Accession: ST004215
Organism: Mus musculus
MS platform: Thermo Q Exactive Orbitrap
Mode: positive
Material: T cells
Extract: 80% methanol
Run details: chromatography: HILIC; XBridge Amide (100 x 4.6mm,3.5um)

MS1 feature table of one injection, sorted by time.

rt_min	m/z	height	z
17.11	231.2176	1.7e4	-
17.11	110.0712	1.6e4	-
17.14	79.9896	4.8e5	-
17.14	198.2087	1.5e5	2
17.14	179.1281	4.7e4	-
17.14	213.1594	3.8e4	-
17.14	186.1235	2.3e4	-
17.14	158.0923	2.0e4	-
17.17	84.0573	2.2e4	-
17.20	357.2487	1.1e5	1
17.20	131.0896	2.4e4	-
17.20	60.0574	2.0e4	-
17.20	200.8936	1.6e4	-
17.23	129.0739	1.7e4	-
17.26	114.8928	1.8e4	-
17.26	164.0817	1.7e4	-
17.29	132.1070	1.8e5	-
17.31	161.1282	8.7e4	-
17.31	132.1189	4.2e4	-
17.31	146.1447	1.9e4	-
17.31	153.0655	1.6e4	-
17.40	168.0765	1.9e4	-
17.40	154.1224	1.7e4	-
17.43	132.0970	1.6e5	-
17.43	236.1219	1.7e4	-
17.46	132.1426	1.9e4	-
17.49	200.8936	1.9e4	-
17.49	153.0652	1.8e4	-
17.49	147.0551	1.8e4	-
17.52	132.0657	2.6e5	-
17.52	132.0976	1.4e5	-
17.52	227.1386	8.9e4	-
17.52	146.1593	8.2e4	-
17.52	309.1650	2.4e4	-
17.52	218.1383	1.7e4	-
17.55	189.1595	6.9e4	-
17.55	132.1136	2.3e4	-
17.58	210.1001	2.1e4	-
17.58	100.0392	1.6e4	-
17.60	124.0393	2.1e5	-
